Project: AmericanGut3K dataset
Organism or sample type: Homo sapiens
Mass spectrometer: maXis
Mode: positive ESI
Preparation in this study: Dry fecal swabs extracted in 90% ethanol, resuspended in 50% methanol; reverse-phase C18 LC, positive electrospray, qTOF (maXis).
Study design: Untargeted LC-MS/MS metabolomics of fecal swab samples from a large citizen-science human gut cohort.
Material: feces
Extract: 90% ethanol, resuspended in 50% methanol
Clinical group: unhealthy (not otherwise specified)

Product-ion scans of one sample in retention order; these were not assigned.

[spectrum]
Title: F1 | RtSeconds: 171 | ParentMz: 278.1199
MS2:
> 86.095 → 11
> 120.082 → 9
> 138.035 → 7
> 147.039 → 8
> 160.049 → 16
> 161.068 → 20
> 177.048 → 11
> 181.063 → 10
> 183.078 → 8
> 204.079 → 8
> 205.085 → 11
> 207.055 → 8
> 225.086 → 10
> 227.109 → 9
> 233.087 → 7
> 234.093 → 8
> 251.084 → 13
> 278.120 → 100

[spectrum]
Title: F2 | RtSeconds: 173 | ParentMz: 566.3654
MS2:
> 87.044 → 3
> 89.059 → 32
> 90.063 → 2
> 131.070 → 2
> 133.086 → 36
> 134.089 → 2
> 177.112 → 15
> 178.114 → 2
> 221.138 → 5
> 265.166 → 3
> 309.193 → 2
> 353.217 → 2
> 503.311 → 1
> 547.333 → 69
> 548.336 → 17
> 549.337 → 3
> 564.359 → 100
> 566.363 → 6

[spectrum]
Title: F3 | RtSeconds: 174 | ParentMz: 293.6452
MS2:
> 145.017 → 21
> 161.065 → 27
> 163.028 → 27
> 174.074 → 8
> 181.039 → 8
> 183.078 → 17
> 189.043 → 17
> 196.084 → 10
> 207.052 → 44
> 218.099 → 15
> 225.062 → 12
> 227.104 → 19
> 233.071 → 29
> 240.112 → 12
> 249.118 → 22
> 251.081 → 57
> 271.131 → 100
> 277.095 → 40

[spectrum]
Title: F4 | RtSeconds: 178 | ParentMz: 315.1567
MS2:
> 89.058 → 2
> 133.085 → 2
> 155.100 → 1
> 161.066 → 2
> 177.115 → 1
> 189.043 → 4
> 196.087 → 1
> 207.053 → 4
> 218.097 → 2
> 227.103 → 1
> 233.070 → 4
> 251.079 → 6
> 271.130 → 3
> 277.097 → 5
> 278.101 → 1
> 293.143 → 7
> 313.151 → 1
> 315.157 → 100

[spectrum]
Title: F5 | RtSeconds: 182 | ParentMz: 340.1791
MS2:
> 89.060 → 3
> 133.082 → 1
> 188.108 → 1
> 189.109 → 1
> 214.107 → 1
> 329.683 → 1
> 337.670 → 1
> 338.174 → 4
> 338.673 → 1
> 340.179 → 100

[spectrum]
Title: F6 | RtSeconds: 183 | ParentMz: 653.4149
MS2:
> 87.043 → 11
> 89.059 → 79
> 90.063 → 4
> 131.069 → 4
> 133.085 → 87
> 134.089 → 6
> 175.096 → 5
> 177.112 → 31
> 219.124 → 3
> 221.139 → 8
> 265.166 → 4
> 309.192 → 5
> 337.169 → 3
> 397.240 → 3
> 635.385 → 100
> 636.388 → 30
> 637.390 → 7
> 653.415 → 98

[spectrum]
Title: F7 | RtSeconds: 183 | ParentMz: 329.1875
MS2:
> 89.059 → 100
> 90.063 → 5
> 133.086 → 60
> 134.088 → 7
> 144.077 → 61
> 166.091 → 50
> 174.084 → 3
> 175.095 → 4
> 177.112 → 28
> 178.116 → 9
> 182.077 → 3
> 188.104 → 29
> 210.116 → 9
> 217.100 → 4
> 221.140 → 13
> 232.132 → 5
> 265.161 → 7
> 283.174 → 11

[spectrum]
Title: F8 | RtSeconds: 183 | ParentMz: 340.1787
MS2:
> 89.057 → 1
> 133.085 → 1
> 142.035 → 1
> 144.077 → 1
> 166.095 → 1
> 188.102 → 1
> 196.095 → 1
> 214.109 → 1
> 337.670 → 2
> 338.171 → 3
> 338.674 → 1
> 340.179 → 100

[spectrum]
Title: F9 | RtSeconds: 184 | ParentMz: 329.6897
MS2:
> 89.059 → 100
> 90.062 → 3
> 107.071 → 5
> 122.064 → 5
> 131.071 → 4
> 132.105 → 4
> 133.086 → 41
> 134.091 → 4
> 144.076 → 32
> 166.091 → 41
> 167.095 → 8
> 173.077 → 4
> 177.115 → 17
> 188.107 → 11
> 210.118 → 9
> 221.138 → 6
> 282.148 → 4
> 283.175 → 4

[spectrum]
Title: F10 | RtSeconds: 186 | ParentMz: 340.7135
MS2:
> 80.054 → 18
> 87.043 → 9
> 89.059 → 100
> 90.064 → 4
> 102.067 → 23
> 111.074 → 6
> 124.081 → 18
> 133.086 → 76
> 134.089 → 4
> 142.091 → 2
> 146.094 → 13
> 155.099 → 25
> 164.106 → 5
> 177.111 → 36
> 178.117 → 2
> 199.126 → 6
> 221.138 → 12
> 265.164 → 3

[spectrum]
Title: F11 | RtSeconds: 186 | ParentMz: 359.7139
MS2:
> 87.045 → 11
> 89.059 → 100
> 133.085 → 67
> 144.077 → 47
> 166.090 → 72
> 177.113 → 31
> 188.104 → 34
> 196.086 → 11
> 207.054 → 18
> 210.116 → 28
> 218.100 → 16
> 232.133 → 22
> 233.069 → 17
> 251.080 → 21
> 254.143 → 12
> 337.167 → 27
> 337.671 → 13
> 351.202 → 40

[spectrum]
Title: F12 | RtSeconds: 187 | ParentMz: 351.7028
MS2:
> 87.044 → 5
> 89.059 → 100
> 90.062 → 5
> 131.067 → 3
> 133.086 → 57
> 134.089 → 4
> 144.077 → 56
> 166.090 → 48
> 175.093 → 3
> 177.112 → 21
> 178.117 → 3
> 188.104 → 28
> 210.117 → 12
> 221.135 → 6
> 232.128 → 5
> 283.178 → 6
> 350.167 → 3
> 351.701 → 4

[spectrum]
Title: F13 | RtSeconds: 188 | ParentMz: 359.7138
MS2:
> 89.059 → 100
> 133.085 → 63
> 144.077 → 40
> 166.089 → 74
> 177.112 → 51
> 188.104 → 72
> 189.043 → 11
> 207.051 → 15
> 210.116 → 40
> 232.130 → 18
> 233.072 → 12
> 251.081 → 19
> 254.142 → 12
> 277.098 → 18
> 337.169 → 24
> 351.201 → 44
> 351.705 → 16
> 352.210 → 12

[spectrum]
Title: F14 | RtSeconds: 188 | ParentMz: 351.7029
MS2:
> 87.043 → 8
> 89.059 → 100
> 90.064 → 7
> 107.069 → 8
> 131.072 → 5
> 133.086 → 60
> 144.077 → 73
> 155.097 → 5
> 166.090 → 74
> 177.113 → 39
> 188.103 → 41
> 210.115 → 15
> 221.142 → 11
> 222.142 → 10
> 232.127 → 6
> 239.149 → 5
> 254.138 → 5
> 283.172 → 11

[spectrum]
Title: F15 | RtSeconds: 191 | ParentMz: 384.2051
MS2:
> 87.042 → 1
> 89.059 → 9
> 131.066 → 1
> 133.087 → 8
> 144.078 → 2
> 166.091 → 6
> 177.111 → 3
> 188.103 → 5
> 210.116 → 3
> 221.137 → 1
> 254.139 → 1
> 260.139 → 1
> 373.215 → 3
> 373.716 → 2
> 381.198 → 1
> 381.699 → 3
> 382.198 → 4
> 384.206 → 100

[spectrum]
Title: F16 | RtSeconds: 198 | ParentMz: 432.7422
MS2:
> 87.043 → 17
> 89.059 → 100
> 103.038 → 51
> 133.086 → 78
> 144.079 → 28
> 177.110 → 49
> 189.042 → 17
> 195.093 → 23
> 210.116 → 32
> 221.139 → 36
> 243.153 → 21
> 254.143 → 19
> 283.184 → 18
> 374.206 → 21
> 415.252 → 18
> 424.233 → 19
> 431.199 → 27
> 431.242 → 19

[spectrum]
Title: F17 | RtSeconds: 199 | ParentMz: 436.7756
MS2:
> 87.045 → 10
> 89.059 → 100
> 102.067 → 14
> 124.081 → 10
> 133.085 → 75
> 134.090 → 7
> 144.078 → 16
> 155.098 → 14
> 166.091 → 29
> 177.112 → 32
> 188.102 → 19
> 199.125 → 22
> 210.115 → 7
> 221.138 → 23
> 243.153 → 8
> 428.266 → 12
> 435.224 → 19
> 436.774 → 5

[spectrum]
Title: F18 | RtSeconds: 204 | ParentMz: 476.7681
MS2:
> 80.055 → 31
> 89.059 → 48
> 103.038 → 37
> 131.071 → 17
> 133.085 → 100
> 144.078 → 16
> 177.113 → 57
> 178.111 → 16
> 195.092 → 18
> 199.128 → 21
> 221.139 → 45
> 239.122 → 16
> 265.171 → 19
> 279.151 → 17
> 327.167 → 20
> 465.776 → 16
> 475.255 → 32
> 476.764 → 20

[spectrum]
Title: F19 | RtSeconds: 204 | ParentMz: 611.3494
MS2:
> 89.057 → 8
> 133.087 → 7
> 166.085 → 9
> 180.103 → 8
> 272.155 → 5
> 285.163 → 10
> 343.163 → 15
> 344.175 → 9
> 345.184 → 64
> 346.186 → 8
> 470.265 → 41
> 471.265 → 7
> 486.264 → 26
> 487.268 → 8
> 608.262 → 6
> 608.316 → 6
> 609.330 → 26
> 611.343 → 100

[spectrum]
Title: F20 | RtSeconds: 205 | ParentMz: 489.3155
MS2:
> 89.059 → 97
> 133.085 → 100
> 166.089 → 37
> 177.110 → 31
> 188.101 → 15
> 199.125 → 22
> 210.120 → 18
> 221.140 → 23
> 232.127 → 24
> 254.143 → 15
> 276.157 → 16
> 472.790 → 15
> 480.802 → 16
> 483.281 → 57
> 483.782 → 21
> 486.240 → 16
> 487.263 → 23
> 487.753 → 15

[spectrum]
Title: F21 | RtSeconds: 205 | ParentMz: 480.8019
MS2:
> 87.043 → 11
> 89.059 → 100
> 103.038 → 13
> 124.082 → 9
> 131.069 → 11
> 133.086 → 90
> 144.076 → 16
> 155.101 → 21
> 166.091 → 31
> 177.112 → 55
> 188.105 → 12
> 199.126 → 23
> 210.117 → 9
> 221.140 → 37
> 243.152 → 20
> 265.163 → 9
> 472.290 → 9
> 479.250 → 11

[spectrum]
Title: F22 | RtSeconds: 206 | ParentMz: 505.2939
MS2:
> 87.043 → 14
> 89.059 → 100
> 117.092 → 8
> 133.086 → 80
> 134.088 → 7
> 144.077 → 23
> 155.099 → 15
> 166.091 → 21
> 177.111 → 41
> 188.103 → 22
> 199.126 → 7
> 210.117 → 11
> 219.123 → 7
> 221.137 → 22
> 232.131 → 16
> 254.142 → 9
> 265.165 → 10
> 502.264 → 12

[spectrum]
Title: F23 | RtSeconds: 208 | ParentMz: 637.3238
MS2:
> 164.070 → 2
> 211.123 → 2
> 225.138 → 1
> 269.131 → 1
> 270.136 → 3
> 271.144 → 5
> 284.151 → 2
> 285.160 → 7
> 329.153 → 3
> 343.165 → 39
> 344.173 → 66
> 345.175 → 17
> 469.256 → 8
> 470.254 → 3
> 512.241 → 7
> 513.241 → 3
> 635.308 → 3
> 637.323 → 100

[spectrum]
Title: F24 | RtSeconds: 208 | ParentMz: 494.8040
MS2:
> 80.055 → 6
> 87.043 → 11
> 89.059 → 92
> 102.065 → 15
> 124.080 → 15
> 131.070 → 6
> 133.085 → 100
> 134.089 → 11
> 155.101 → 32
> 166.089 → 8
> 175.098 → 7
> 177.112 → 60
> 178.113 → 9
> 199.126 → 10
> 221.139 → 8
> 243.154 → 10
> 492.251 → 7
> 493.281 → 6

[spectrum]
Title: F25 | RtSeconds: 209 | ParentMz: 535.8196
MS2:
> 89.059 → 100
> 133.087 → 96
> 144.079 → 16
> 166.091 → 19
> 177.114 → 54
> 188.104 → 34
> 210.117 → 23
> 221.139 → 15
> 232.130 → 10
> 251.079 → 9
> 254.145 → 13
> 265.164 → 14
> 524.831 → 35
> 525.330 → 16
> 527.308 → 73
> 527.812 → 35
> 528.310 → 19
> 535.818 → 66

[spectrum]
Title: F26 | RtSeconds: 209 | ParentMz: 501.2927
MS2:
> 80.054 → 11
> 87.046 → 15
> 89.058 → 100
> 102.067 → 11
> 103.038 → 36
> 117.090 → 11
> 124.080 → 11
> 131.070 → 17
> 133.086 → 87
> 164.109 → 14
> 177.111 → 44
> 199.130 → 33
> 221.139 → 46
> 243.153 → 21
> 283.176 → 11
> 375.149 → 12
> 377.140 → 15
> 499.259 → 10

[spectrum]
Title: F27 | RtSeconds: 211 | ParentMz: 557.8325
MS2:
> 89.060 → 86
> 133.085 → 83
> 144.078 → 25
> 166.091 → 17
> 177.112 → 75
> 188.103 → 49
> 210.116 → 31
> 221.139 → 17
> 232.130 → 29
> 254.145 → 23
> 546.844 → 23
> 547.339 → 24
> 549.317 → 100
> 549.822 → 53
> 550.321 → 21
> 555.353 → 16
> 555.855 → 15
> 557.832 → 88

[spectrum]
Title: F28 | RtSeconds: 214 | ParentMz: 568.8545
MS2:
> 89.059 → 84
> 133.085 → 100
> 134.089 → 10
> 144.079 → 11
> 155.101 → 8
> 166.091 → 22
> 177.112 → 90
> 188.104 → 21
> 199.128 → 23
> 210.119 → 18
> 221.138 → 37
> 232.130 → 14
> 243.150 → 17
> 254.143 → 22
> 265.165 → 12
> 309.191 → 12
> 567.302 → 30
> 568.855 → 13

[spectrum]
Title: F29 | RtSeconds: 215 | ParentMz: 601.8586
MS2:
> 87.042 → 10
> 89.059 → 66
> 133.085 → 67
> 166.091 → 13
> 177.110 → 32
> 210.115 → 17
> 221.138 → 16
> 232.132 → 21
> 265.167 → 12
> 590.864 → 33
> 591.370 → 21
> 593.345 → 49
> 593.848 → 44
> 594.361 → 12
> 594.852 → 11
> 599.375 → 13
> 599.882 → 15
> 601.856 → 100

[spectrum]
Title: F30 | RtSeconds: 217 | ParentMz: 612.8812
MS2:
> 89.059 → 48
> 133.085 → 44
> 166.091 → 9
> 177.112 → 17
> 180.102 → 8
> 210.117 → 9
> 221.139 → 15
> 276.154 → 7
> 285.160 → 12
> 301.154 → 20
> 343.165 → 21
> 344.174 → 43
> 345.175 → 14
> 468.249 → 79
> 469.253 → 25
> 593.333 → 52
> 594.335 → 21
> 611.339 → 100

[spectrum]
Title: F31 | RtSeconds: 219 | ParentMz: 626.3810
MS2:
> 87.045 → 7
> 89.059 → 24
> 131.070 → 4
> 133.086 → 44
> 155.098 → 10
> 177.112 → 30
> 199.126 → 16
> 221.139 → 21
> 243.152 → 12
> 246.923 → 4
> 265.165 → 7
> 541.007 → 4
> 615.363 → 4
> 622.036 → 4
> 623.032 → 100
> 623.869 → 8
> 624.033 → 30
> 624.374 → 7

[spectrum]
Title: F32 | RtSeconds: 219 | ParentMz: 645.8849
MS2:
> 89.059 → 37
> 133.087 → 45
> 144.075 → 11
> 166.091 → 9
> 175.096 → 8
> 177.111 → 31
> 188.104 → 16
> 210.115 → 11
> 221.138 → 15
> 232.131 → 15
> 254.143 → 8
> 634.893 → 23
> 635.391 → 10
> 637.373 → 35
> 637.877 → 20
> 643.407 → 25
> 643.910 → 13
> 645.884 → 100

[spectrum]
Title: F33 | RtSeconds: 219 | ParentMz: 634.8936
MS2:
> 89.059 → 100
> 124.080 → 14
> 131.071 → 14
> 133.085 → 76
> 134.088 → 18
> 144.077 → 13
> 166.090 → 15
> 177.112 → 52
> 188.105 → 13
> 199.127 → 15
> 210.116 → 20
> 221.138 → 28
> 232.130 → 11
> 243.153 → 27
> 295.693 → 16
> 510.228 → 14
> 633.337 → 45
> 634.895 → 14

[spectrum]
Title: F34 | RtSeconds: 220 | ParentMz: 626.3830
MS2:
> 87.044 → 3
> 89.059 → 9
> 131.069 → 4
> 133.086 → 15
> 177.114 → 12
> 221.139 → 6
> 245.936 → 3
> 247.934 → 3
> 269.937 → 4
> 344.171 → 8
> 468.251 → 12
> 469.256 → 5
> 541.007 → 8
> 593.335 → 9
> 594.338 → 4
> 622.029 → 4
> 623.031 → 100
> 624.031 → 28

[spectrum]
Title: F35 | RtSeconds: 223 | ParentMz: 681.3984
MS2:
> 80.053 → 20
> 87.042 → 21
> 89.059 → 100
> 133.086 → 66
> 144.079 → 17
> 177.112 → 69
> 188.105 → 37
> 210.118 → 15
> 221.141 → 40
> 243.152 → 20
> 254.143 → 14
> 265.167 → 23
> 298.175 → 21
> 298.674 → 16
> 649.283 → 13
> 678.928 → 17
> 679.384 → 16
> 679.428 → 15

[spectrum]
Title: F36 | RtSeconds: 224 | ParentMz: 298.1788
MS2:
> 83.084 → 20
> 124.074 → 8
> 126.091 → 100
> 127.096 → 13
> 166.084 → 13
> 167.092 → 5
> 172.104 → 6
> 178.087 → 7
> 180.101 → 9
> 211.123 → 6
> 213.137 → 10
> 268.170 → 6
> 270.032 → 5
> 271.141 → 7
> 272.147 → 5
> 285.161 → 23
> 286.157 → 8
> 298.175 → 22

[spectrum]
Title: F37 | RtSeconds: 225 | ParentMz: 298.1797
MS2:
> 83.084 → 57
> 124.075 → 7
> 126.091 → 100
> 127.095 → 13
> 152.069 → 6
> 159.090 → 6
> 166.085 → 12
> 180.102 → 7
> 211.123 → 11
> 212.134 → 7
> 213.138 → 10
> 226.143 → 12
> 227.159 → 10
> 239.122 → 6
> 241.167 → 7
> 268.172 → 6
> 283.177 → 7
> 298.180 → 43

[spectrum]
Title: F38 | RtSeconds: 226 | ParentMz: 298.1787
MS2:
> 83.086 → 45
> 124.083 → 6
> 126.092 → 100
> 163.152 → 6
> 166.086 → 9
> 166.133 → 7
> 191.050 → 6
> 193.071 → 6
> 212.135 → 11
> 213.139 → 16
> 225.139 → 14
> 227.151 → 6
> 229.073 → 6
> 230.069 → 6
> 259.106 → 7
> 284.157 → 11
> 285.159 → 11
> 298.175 → 40

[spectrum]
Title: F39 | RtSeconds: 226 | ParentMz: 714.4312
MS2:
> 89.059 → 87
> 133.085 → 100
> 161.097 → 25
> 175.099 → 24
> 177.111 → 37
> 180.105 → 19
> 221.138 → 58
> 239.120 → 18
> 243.150 → 23
> 283.173 → 15
> 298.191 → 15
> 345.177 → 15
> 441.270 → 21
> 595.344 → 32
> 703.412 → 18
> 711.926 → 33
> 712.352 → 15
> 712.431 → 47

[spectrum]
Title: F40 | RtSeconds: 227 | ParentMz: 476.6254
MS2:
> 80.053 → 19
> 89.060 → 100
> 102.068 → 25
> 124.079 → 63
> 133.085 → 88
> 142.090 → 11
> 146.094 → 20
> 155.099 → 40
> 166.085 → 14
> 177.114 → 57
> 199.127 → 21
> 247.173 → 12
> 293.176 → 12
> 347.190 → 15
> 425.231 → 22
> 443.236 → 13
> 461.250 → 64
> 462.246 → 11

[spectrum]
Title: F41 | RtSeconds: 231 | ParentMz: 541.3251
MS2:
> 89.059 → 43
> 102.067 → 7
> 133.085 → 36
> 155.098 → 8
> 166.092 → 8
> 177.113 → 32
> 188.100 → 7
> 199.129 → 7
> 215.129 → 100
> 216.131 → 9
> 221.138 → 13
> 232.131 → 11
> 259.153 → 12
> 303.179 → 13
> 435.262 → 7
> 523.310 → 29
> 524.313 → 10
> 541.331 → 9

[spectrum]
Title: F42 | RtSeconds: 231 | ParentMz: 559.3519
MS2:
> 89.060 → 8
> 125.098 → 3
> 133.086 → 17
> 177.111 → 8
> 215.128 → 100
> 216.131 → 8
> 232.130 → 4
> 259.154 → 14
> 303.177 → 8
> 347.207 → 8
> 479.293 → 3
> 523.310 → 27
> 524.317 → 7
> 541.323 → 24
> 542.327 → 7
> 557.304 → 12
> 557.647 → 12
> 559.349 → 18

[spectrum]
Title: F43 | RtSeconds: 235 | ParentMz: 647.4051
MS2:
> 87.044 → 2
> 89.059 → 6
> 125.095 → 5
> 133.086 → 12
> 177.110 → 4
> 189.112 → 2
> 197.118 → 6
> 215.128 → 100
> 216.131 → 11
> 259.154 → 13
> 303.178 → 12
> 347.209 → 6
> 391.232 → 3
> 611.365 → 9
> 612.369 → 3
> 629.375 → 11
> 630.377 → 4
> 647.405 → 27

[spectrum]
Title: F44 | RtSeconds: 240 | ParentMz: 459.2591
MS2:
> 89.061 → 8
> 116.075 → 4
> 126.088 → 7
> 131.079 → 4
> 133.082 → 4
> 157.094 → 4
> 180.102 → 11
> 184.118 → 5
> 198.116 → 4
> 199.133 → 6
> 204.062 → 5
> 230.126 → 4
> 293.751 → 4
> 390.179 → 4
> 439.204 → 4
> 444.310 → 4
> 457.230 → 5
> 459.259 → 100

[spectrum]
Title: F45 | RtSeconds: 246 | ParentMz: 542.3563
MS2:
> 89.059 → 13
> 90.062 → 4
> 124.079 → 5
> 133.085 → 8
> 144.079 → 4
> 160.185 → 4
> 168.105 → 6
> 177.113 → 6
> 199.133 → 100
> 200.136 → 16
> 229.146 → 5
> 243.157 → 6
> 293.184 → 4
> 298.174 → 5
> 331.209 → 8
> 507.313 → 13
> 508.314 → 5
> 542.360 → 21

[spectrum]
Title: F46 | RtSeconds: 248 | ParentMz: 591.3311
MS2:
> 89.060 → 5
> 133.085 → 4
> 146.094 → 5
> 177.111 → 6
> 180.101 → 5
> 199.130 → 8
> 299.137 → 15
> 300.141 → 3
> 345.184 → 10
> 420.233 → 4
> 464.217 → 4
> 465.226 → 3
> 466.235 → 24
> 467.235 → 9
> 468.250 → 4
> 470.262 → 12
> 589.296 → 10
> 591.332 → 100

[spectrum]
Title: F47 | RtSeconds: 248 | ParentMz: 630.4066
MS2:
> 89.061 → 11
> 120.083 → 7
> 133.087 → 14
> 177.113 → 7
> 180.101 → 42
> 199.133 → 100
> 200.136 → 10
> 202.083 → 8
> 206.082 → 6
> 209.122 → 6
> 276.164 → 8
> 305.185 → 10
> 331.157 → 7
> 486.256 → 9
> 595.374 → 7
> 611.340 → 9
> 613.365 → 7
> 627.343 → 7

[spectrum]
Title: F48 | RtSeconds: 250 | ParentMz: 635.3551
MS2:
> 133.084 → 6
> 177.110 → 4
> 180.103 → 79
> 181.102 → 7
> 199.133 → 9
> 200.137 → 4
> 202.086 → 6
> 204.063 → 5
> 305.185 → 9
> 331.161 → 20
> 345.182 → 8
> 347.161 → 45
> 348.163 → 4
> 468.249 → 7
> 470.270 → 12
> 593.331 → 6
> 632.372 → 3
> 635.361 → 100

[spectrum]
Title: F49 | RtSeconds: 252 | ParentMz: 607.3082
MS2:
> 89.059 → 31
> 148.075 → 39
> 151.078 → 23
> 166.085 → 96
> 168.105 → 56
> 180.102 → 64
> 259.182 → 24
> 291.171 → 100
> 292.171 → 32
> 293.187 → 25
> 301.157 → 31
> 464.224 → 33
> 484.274 → 28
> 571.313 → 31
> 589.293 → 47
> 605.300 → 34
> 605.348 → 35
> 607.304 → 73

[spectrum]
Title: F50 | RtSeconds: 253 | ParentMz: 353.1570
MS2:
> 109.098 → 3
> 116.063 → 4
> 133.086 → 5
> 151.115 → 12
> 153.095 → 3
> 185.026 → 4
> 204.108 → 4
> 211.086 → 4
> 211.148 → 5
> 222.020 → 4
> 233.115 → 5
> 262.154 → 4
> 293.133 → 22
> 317.205 → 4
> 324.138 → 4
> 332.128 → 4
> 351.224 → 4
> 353.161 → 100

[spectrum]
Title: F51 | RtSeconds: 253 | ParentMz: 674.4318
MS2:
> 133.086 → 6
> 157.101 → 9
> 169.104 → 6
> 180.104 → 7
> 199.133 → 100
> 200.139 → 10
> 212.130 → 5
> 215.126 → 11
> 257.135 → 5
> 303.177 → 5
> 331.216 → 5
> 567.287 → 7
> 595.362 → 11
> 639.396 → 17
> 640.393 → 9
> 671.337 → 9
> 672.375 → 6
> 674.436 → 75

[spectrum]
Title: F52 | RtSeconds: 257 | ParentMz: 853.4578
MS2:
> 180.103 → 16
> 199.131 → 28
> 259.117 → 14
> 303.171 → 19
> 304.176 → 10
> 408.198 → 8
> 470.259 → 11
> 501.296 → 9
> 532.242 → 9
> 549.336 → 8
> 561.281 → 9
> 595.352 → 19
> 596.343 → 8
> 617.326 → 20
> 850.306 → 9
> 850.533 → 9
> 851.540 → 16
> 853.456 → 100

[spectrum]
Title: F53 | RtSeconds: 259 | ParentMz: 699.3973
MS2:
> 174.093 → 6
> 180.100 → 4
> 192.103 → 10
> 210.112 → 8
> 222.114 → 5
> 264.124 → 6
> 280.113 → 5
> 282.135 → 17
> 283.136 → 5
> 347.197 → 7
> 379.221 → 9
> 380.221 → 4
> 389.208 → 5
> 407.218 → 100
> 408.223 → 21
> 409.226 → 6
> 595.336 → 4
> 681.380 → 5

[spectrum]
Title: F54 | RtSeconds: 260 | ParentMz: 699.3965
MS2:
> 180.101 → 5
> 192.104 → 6
> 194.111 → 4
> 210.114 → 6
> 220.097 → 3
> 264.121 → 10
> 265.128 → 4
> 282.133 → 18
> 303.170 → 6
> 335.197 → 8
> 345.180 → 8
> 347.199 → 7
> 379.219 → 9
> 389.210 → 5
> 407.217 → 100
> 408.223 → 21
> 409.224 → 5
> 697.379 → 4

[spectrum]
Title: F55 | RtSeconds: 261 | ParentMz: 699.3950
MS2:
> 155.108 → 3
> 174.093 → 12
> 192.103 → 7
> 220.097 → 4
> 222.110 → 7
> 254.138 → 5
> 264.124 → 20
> 275.178 → 3
> 282.132 → 20
> 303.177 → 4
> 335.193 → 6
> 347.197 → 6
> 379.225 → 10
> 380.229 → 4
> 389.211 → 3
> 390.215 → 5
> 407.218 → 100
> 408.222 → 20

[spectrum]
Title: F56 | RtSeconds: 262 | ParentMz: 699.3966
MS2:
> 147.114 → 3
> 174.092 → 5
> 180.104 → 3
> 192.102 → 12
> 210.113 → 6
> 220.096 → 4
> 264.120 → 7
> 282.134 → 27
> 303.171 → 6
> 335.200 → 3
> 345.185 → 7
> 347.198 → 8
> 379.223 → 9
> 389.205 → 9
> 407.218 → 100
> 408.220 → 29
> 409.222 → 3
> 595.339 → 3

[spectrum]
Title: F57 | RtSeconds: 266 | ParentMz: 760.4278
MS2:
> 133.088 → 8
> 164.073 → 3
> 180.105 → 14
> 205.094 → 3
> 225.141 → 3
> 269.114 → 4
> 289.697 → 3
> 343.164 → 100
> 344.168 → 19
> 345.170 → 6
> 395.224 → 3
> 451.247 → 3
> 456.254 → 6
> 466.250 → 3
> 468.251 → 22
> 469.255 → 8
> 485.214 → 3
> 760.427 → 67

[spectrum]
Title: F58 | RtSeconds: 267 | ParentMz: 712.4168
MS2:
> 89.062 → 14
> 131.070 → 14
> 133.087 → 27
> 181.109 → 21
> 185.071 → 13
> 185.133 → 10
> 208.099 → 14
> 227.148 → 13
> 266.180 → 12
> 281.128 → 27
> 345.188 → 12
> 418.270 → 10
> 512.244 → 11
> 615.837 → 14
> 620.286 → 10
> 709.387 → 17
> 710.405 → 17
> 712.416 → 100

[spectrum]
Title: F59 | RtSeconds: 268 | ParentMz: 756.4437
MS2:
> 107.017 → 8
> 133.085 → 7
> 180.103 → 28
> 195.123 → 8
> 272.162 → 8
> 303.172 → 23
> 318.170 → 9
> 343.163 → 26
> 391.169 → 9
> 392.193 → 8
> 461.267 → 18
> 468.254 → 12
> 551.300 → 9
> 595.367 → 8
> 753.453 → 12
> 754.399 → 12
> 754.462 → 10
> 756.444 → 100

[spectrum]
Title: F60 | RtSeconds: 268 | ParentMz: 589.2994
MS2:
> 89.059 → 6
> 131.072 → 6
> 133.085 → 8
> 303.168 → 6
> 318.159 → 10
> 346.187 → 12
> 362.224 → 16
> 370.189 → 19
> 377.172 → 8
> 406.209 → 28
> 420.229 → 38
> 421.234 → 84
> 422.236 → 20
> 571.286 → 8
> 586.330 → 7
> 587.279 → 7
> 587.314 → 7
> 589.305 → 100

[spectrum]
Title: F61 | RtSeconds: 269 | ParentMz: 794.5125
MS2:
> 89.058 → 24
> 133.086 → 37
> 143.105 → 100
> 145.083 → 15
> 171.114 → 15
> 177.113 → 33
> 227.125 → 16
> 429.121 → 19
> 497.702 → 17
> 625.055 → 15
> 761.433 → 17
> 790.435 → 17
> 791.417 → 35
> 792.301 → 18
> 792.432 → 17
> 792.481 → 27
> 792.962 → 34
> 794.504 → 84

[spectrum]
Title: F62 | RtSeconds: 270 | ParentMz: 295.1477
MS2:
> 82.073 → 6
> 83.084 → 6
> 118.996 → 10
> 134.097 → 7
> 137.062 → 9
> 159.088 → 6
> 159.111 → 5
> 177.127 → 9
> 220.075 → 5
> 222.115 → 7
> 233.112 → 5
> 235.129 → 29
> 236.121 → 8
> 261.080 → 9
> 275.200 → 6
> 277.129 → 9
> 277.215 → 8
> 295.149 → 100

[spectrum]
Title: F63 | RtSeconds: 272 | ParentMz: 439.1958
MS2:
> 89.057 → 3
> 111.047 → 3
> 117.071 → 5
> 119.086 → 6
> 177.127 → 8
> 231.218 → 4
> 259.133 → 3
> 271.202 → 4
> 293.194 → 3
> 319.154 → 5
> 379.168 → 19
> 385.311 → 5
> 405.265 → 3
> 407.326 → 4
> 437.175 → 5
> 437.251 → 4
> 437.291 → 3
> 439.196 → 100

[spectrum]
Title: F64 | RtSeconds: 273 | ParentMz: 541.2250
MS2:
> 126.089 → 18
> 135.113 → 19
> 143.087 → 14
> 159.121 → 13
> 184.115 → 18
> 201.141 → 13
> 219.135 → 29
> 229.137 → 14
> 241.122 → 29
> 256.170 → 16
> 361.161 → 25
> 407.214 → 13
> 421.189 → 16
> 523.311 → 15
> 534.844 → 14
> 539.211 → 17
> 539.326 → 17
> 541.228 → 100

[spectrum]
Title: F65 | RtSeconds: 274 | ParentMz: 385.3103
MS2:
> 121.102 → 16
> 129.089 → 17
> 145.102 → 16
> 149.130 → 13
> 161.131 → 11
> 164.073 → 11
> 171.126 → 18
> 184.139 → 12
> 185.133 → 12
> 189.163 → 12
> 222.130 → 12
> 263.126 → 15
> 293.221 → 14
> 323.150 → 21
> 323.266 → 15
> 365.122 → 13
> 383.172 → 99
> 385.312 → 100

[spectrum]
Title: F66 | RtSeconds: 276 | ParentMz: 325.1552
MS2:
> 133.103 → 9
> 143.080 → 8
> 159.118 → 9
> 160.079 → 23
> 164.066 → 8
> 170.100 → 10
> 216.071 → 9
> 229.014 → 9
> 234.112 → 8
> 237.102 → 14
> 251.117 → 19
> 278.096 → 9
> 295.236 → 10
> 296.168 → 12
> 299.005 → 8
> 310.133 → 18
> 323.214 → 11
> 325.155 → 100

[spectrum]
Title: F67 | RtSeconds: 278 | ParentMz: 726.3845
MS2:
> 180.103 → 17
> 181.104 → 12
> 290.144 → 19
> 344.156 → 12
> 345.183 → 12
> 373.168 → 11
> 381.196 → 16
> 416.190 → 12
> 433.241 → 17
> 451.259 → 11
> 495.228 → 13
> 541.278 → 11
> 542.282 → 13
> 599.285 → 17
> 600.278 → 17
> 601.312 → 20
> 723.399 → 27
> 726.385 → 100

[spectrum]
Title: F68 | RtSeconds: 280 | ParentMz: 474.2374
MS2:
> 125.059 → 7
> 131.082 → 12
> 145.106 → 8
> 148.075 → 8
> 149.095 → 12
> 160.077 → 8
> 173.134 → 10
> 297.222 → 8
> 315.167 → 16
> 323.234 → 11
> 350.154 → 12
> 381.219 → 8
> 394.314 → 9
> 429.283 → 14
> 429.332 → 8
> 465.215 → 8
> 472.335 → 12
> 474.238 → 100

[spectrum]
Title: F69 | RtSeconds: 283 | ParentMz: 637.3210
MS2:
> 89.060 → 15
> 180.101 → 18
> 303.173 → 9
> 307.188 → 10
> 335.133 → 12
> 339.693 → 10
> 345.145 → 100
> 346.150 → 26
> 347.148 → 14
> 417.261 → 10
> 428.741 → 11
> 480.790 → 13
> 491.282 → 25
> 491.777 → 12
> 589.301 → 19
> 596.376 → 12
> 635.395 → 61
> 637.323 → 29

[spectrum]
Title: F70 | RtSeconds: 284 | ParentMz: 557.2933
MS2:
> 81.069 → 4
> 133.089 → 10
> 145.101 → 5
> 175.134 → 4
> 233.175 → 4
> 277.091 → 5
> 296.152 → 4
> 303.176 → 8
> 317.194 → 3
> 357.283 → 3
> 388.231 → 4
> 501.299 → 4
> 519.325 → 4
> 536.310 → 4
> 554.336 → 6
> 555.265 → 6
> 555.333 → 3
> 557.294 → 100

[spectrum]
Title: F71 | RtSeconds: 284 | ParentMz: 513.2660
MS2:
> 119.086 → 6
> 167.077 → 4
> 231.109 → 4
> 257.159 → 4
> 293.178 → 4
> 317.191 → 4
> 344.246 → 3
> 345.275 → 4
> 417.707 → 4
> 439.324 → 4
> 465.188 → 4
> 477.313 → 4
> 493.331 → 4
> 499.303 → 8
> 510.348 → 4
> 511.210 → 6
> 511.262 → 5
> 513.267 → 100

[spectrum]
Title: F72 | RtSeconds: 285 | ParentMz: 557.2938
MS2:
> 89.060 → 3
> 117.091 → 5
> 142.937 → 3
> 151.110 → 3
> 189.161 → 3
> 303.171 → 4
> 333.209 → 3
> 389.242 → 3
> 403.261 → 4
> 519.326 → 4
> 537.346 → 3
> 541.381 → 4
> 554.260 → 4
> 554.346 → 7
> 555.270 → 4
> 555.313 → 4
> 555.371 → 4
> 557.292 → 100

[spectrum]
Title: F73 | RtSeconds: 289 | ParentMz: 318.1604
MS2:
> 120.080 → 9
> 126.090 → 5
> 138.089 → 9
> 161.130 → 5
> 171.139 → 73
> 179.144 → 10
> 180.101 → 100
> 181.101 → 11
> 188.065 → 6
> 206.051 → 17
> 211.836 → 5
> 222.043 → 6
> 224.058 → 31
> 228.059 → 5
> 241.163 → 5
> 242.069 → 26
> 244.076 → 5
> 304.693 → 5

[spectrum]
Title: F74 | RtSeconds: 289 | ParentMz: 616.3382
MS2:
> 148.073 → 15
> 180.103 → 65
> 181.107 → 7
> 202.084 → 60
> 203.088 → 6
> 227.926 → 4
> 245.939 → 4
> 305.184 → 19
> 306.190 → 6
> 315.168 → 100
> 316.172 → 10
> 327.169 → 33
> 331.956 → 4
> 349.142 → 10
> 367.155 → 12
> 475.996 → 5
> 510.222 → 6
> 540.004 → 5
